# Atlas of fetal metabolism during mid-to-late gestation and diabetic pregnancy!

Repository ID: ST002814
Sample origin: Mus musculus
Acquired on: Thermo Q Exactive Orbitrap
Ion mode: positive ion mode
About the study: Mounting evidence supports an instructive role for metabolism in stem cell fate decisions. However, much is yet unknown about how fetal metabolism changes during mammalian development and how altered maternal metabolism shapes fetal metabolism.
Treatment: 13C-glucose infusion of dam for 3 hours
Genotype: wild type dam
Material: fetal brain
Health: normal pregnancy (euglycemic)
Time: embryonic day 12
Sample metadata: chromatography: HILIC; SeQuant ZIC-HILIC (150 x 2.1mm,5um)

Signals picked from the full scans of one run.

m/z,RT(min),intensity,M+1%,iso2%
196.8774,19.95,1.1e4,-,-
220.8887,19.95,1.1e4,-,-
428.8200,19.95,8.3e3,-,-
212.9108,19.95,6.7e3,-,-
218.0412,19.95,6.6e3,-,-
306.8572,19.95,6.0e3,-,-
260.8811,19.95,4.8e3,-,-
200.2002,19.95,4.2e3,-,-
142.0259,20.01,3.4e4,18,-
272.0315,20.01,2.1e4,-,-
289.9325,20.01,1.9e4,-,-
258.8830,20.01,1.6e4,-,-
211.9562,20.01,1.4e4,-,-
222.9163,20.01,1.3e4,-,-
219.9285,20.01,1.2e4,-,-
212.9400,20.01,8.5e3,-,-
200.9345,20.01,8.5e3,-,-
454.8104,20.01,7.6e3,-,-
244.9241,20.01,6.8e3,-,-
278.9108,20.01,6.5e3,-,-
322.9007,20.01,6.4e3,-,-
350.8461,20.01,6.3e3,-,-
266.9058,20.01,6.0e3,-,-
112.0504,20.01,4.3e3,-,-
209.0679,20.06,8.3e4,9,8
202.9170,20.06,2.9e4,-,-
234.9216,20.06,1.5e4,-,-
250.8903,20.06,1.2e4,-,-
312.8984,20.06,1.2e4,-,-
158.9213,20.06,1.0e4,-,-
180.9034,20.06,9.7e3,-,-
228.0056,20.06,8.3e3,-,-
312.8901,20.06,7.0e3,-,-
356.0134,20.06,6.2e3,-,-
308.8805,20.06,6.2e3,-,-
228.9091,20.06,5.2e3,-,-
135.0799,20.06,5.1e3,-,-
196.9372,20.06,4.7e3,-,-
300.8931,20.06,4.6e3,-,-
139.0748,20.06,3.9e3,-,-
226.1789,20.06,3.6e3,-,-
184.9192,20.13,5.3e4,-,-
178.9022,20.13,2.3e4,-,-
136.9457,20.13,2.0e4,-,-
242.9091,20.13,1.4e4,-,-
356.8879,20.13,1.2e4,-,-
284.8658,20.13,1.2e4,-,-
378.8713,20.13,1.1e4,-,-
290.9165,20.13,1.0e4,-,-
438.8366,20.13,9.3e3,-,-
367.9093,20.13,8.1e3,-,-
204.9147,20.13,6.9e3,-,-
218.8946,20.18,2.7e4,-,-
212.0742,20.18,1.8e4,-,-
434.8656,20.18,9.2e3,-,-
212.1140,20.24,1.4e4,-,-
390.8752,20.24,1.1e4,-,-
370.2315,20.24,6.0e3,-,-
140.9709,20.36,2.7e4,-,-
422.8618,20.36,9.8e3,-,-
184.9605,20.36,8.7e3,-,-
200.9499,20.36,5.5e3,-,-
113.0595,20.36,5.3e3,-,-
172.1689,20.36,4.4e3,-,-
228.9497,20.42,1.0e4,-,-
262.9368,20.42,7.7e3,-,-
161.0494,20.42,5.3e3,-,-
124.0407,20.47,7.4e3,-,-
274.9348,20.47,5.0e3,-,-
191.0267,20.47,4.2e3,-,-
212.0589,20.54,6.4e4,-,-
257.1514,20.54,2.8e4,-,-
296.9164,20.54,6.0e3,-,-
223.9532,20.54,5.0e3,-,-
100.0243,20.54,4.5e3,-,-
226.1063,20.54,4.2e3,-,-
157.0601,20.54,3.7e3,-,-
156.9898,20.59,5.3e3,-,-
175.1070,20.59,5.2e3,-,-
174.1482,20.59,5.2e3,-,-
84.0810,20.59,4.9e3,-,-
458.8829,20.59,4.3e3,-,-
288.2516,20.59,4.2e3,-,-
212.0717,20.65,1.6e4,-,-
164.9293,20.65,1.2e4,-,-
205.1174,20.65,5.5e3,-,-
255.2306,20.65,3.9e3,-,-
240.0470,20.71,6.4e3,-,-
250.9321,20.71,6.3e3,-,-
106.9715,20.77,6.1e3,-,-
100.0393,20.77,4.9e3,-,-
223.9789,20.77,4.5e3,-,-
286.1997,20.77,4.0e3,-,-
218.9476,20.82,2.1e4,-,-
206.9428,20.82,9.8e3,-,-
292.9066,20.82,6.6e3,-,-
299.9548,20.82,4.9e3,-,-
121.9727,20.82,4.8e3,-,-
168.9453,20.88,4.1e4,-,-
174.0754,20.88,4.2e3,-,-
212.1756,20.94,3.8e4,-,-
219.9818,20.94,3.5e4,-,-
297.9585,20.94,3.1e4,-,-
142.0050,20.94,2.4e4,-,-
251.9769,20.94,2.3e4,-,-
340.9139,20.94,2.0e4,-,-
196.9661,20.94,1.3e4,-,-
162.0699,20.94,1.3e4,-,-
124.0407,20.94,9.1e3,-,-
280.2620,20.94,8.6e3,-,-
384.9033,20.94,7.7e3,-,-
144.0423,20.94,6.7e3,-,-
278.9266,20.94,6.5e3,-,-
180.9633,20.94,6.4e3,-,-
82.0140,20.94,6.1e3,-,-
423.1806,20.94,5.7e3,-,-
112.0756,20.94,5.0e3,-,-
316.9895,20.94,4.6e3,-,-
104.0591,20.94,4.1e3,-,-
353.2051,20.94,3.9e3,-,-
212.1246,21.00,4.5e4,-,-
89.0711,21.00,5.6e3,-,-
142.0513,21.00,5.2e3,-,-
171.0878,21.00,5.2e3,-,-
280.9822,21.00,5.0e3,-,-
200.2003,21.00,4.4e3,-,-
216.1223,21.06,5.6e3,-,-
169.0852,21.06,5.6e3,-,-
347.9797,21.06,4.6e3,-,-
260.9419,21.06,4.3e3,-,-
314.1777,21.06,4.3e3,-,-
384.2186,21.06,3.9e3,-,-
212.0623,21.11,5.7e4,-,-
212.0100,21.11,3.3e4,-,-
178.9679,21.11,1.5e4,-,-
220.9241,21.11,4.4e3,-,-
264.9324,21.11,4.2e3,-,-
212.0130,21.18,4.2e4,-,-
215.9725,21.18,1.5e4,-,-
180.0858,21.18,5.7e3,-,-
201.1587,21.18,5.2e3,-,-
220.1765,21.18,5.2e3,-,-
240.9969,21.18,4.7e3,-,-
142.9475,21.23,2.0e4,-,-
362.8959,21.23,1.1e4,-,-
406.8854,21.23,8.2e3,-,-
275.9554,21.23,5.4e3,-,-
145.0853,21.23,4.8e3,-,-
100.0243,21.23,4.8e3,-,-
418.8909,21.29,2.0e4,-,-
212.1367,21.29,1.9e4,-,-
274.9579,21.29,7.6e3,-,-
198.9609,21.29,7.2e3,-,-
321.9110,21.29,6.8e3,-,-
138.0544,21.29,6.2e3,-,-
232.1170,21.29,5.2e3,-,-
447.3443,21.29,4.3e3,-,-
212.1276,21.35,6.2e4,-,-
212.1203,21.35,8.5e3,-,-
282.9237,21.35,7.1e3,-,-
172.1092,21.35,4.3e3,-,-
226.1066,21.35,4.2e3,-,-
156.1377,21.35,4.0e3,-,-
120.0233,21.40,1.6e4,-,-
156.0020,21.40,1.2e4,-,-
217.9488,21.40,6.7e3,-,-
118.0053,21.40,6.2e3,-,-
437.8961,21.46,7.4e3,-,-
143.0479,21.46,7.1e3,-,-
257.9661,21.46,7.0e3,-,-
538.8365,21.46,6.8e3,-,-
206.1016,21.46,5.8e3,-,-
356.8880,21.46,4.7e3,-,-
274.9425,21.52,1.8e4,-,-
300.9216,21.52,1.4e4,-,-
165.0698,21.52,7.1e3,-,-
138.0700,21.52,6.8e3,-,-
149.0592,21.52,4.6e3,-,-
199.0135,21.52,4.6e3,-,-
206.1381,21.58,5.3e3,-,-
161.0914,21.58,5.1e3,-,-
157.0602,21.58,4.4e3,-,-
222.9453,21.64,9.4e3,-,-
151.0859,21.64,4.4e3,-,-
212.1778,21.69,4.3e4,-,-
212.1244,21.75,3.7e4,-,-
259.9615,21.75,5.8e3,-,-
200.2003,21.75,4.6e3,-,-
254.0623,21.75,4.5e3,-,-
197.0161,21.81,8.6e4,-,-
195.9820,21.81,3.8e4,-,-
277.9560,21.81,1.3e4,-,-
178.0985,21.81,4.8e3,-,-
129.0906,21.81,4.5e3,-,-
124.0410,21.87,9.7e3,-,-
403.9356,21.87,8.1e3,-,-
203.0055,21.87,7.2e3,-,-
219.9702,21.87,6.8e3,-,-
306.9269,21.87,6.3e3,-,-
198.0159,21.87,5.5e3,-,-
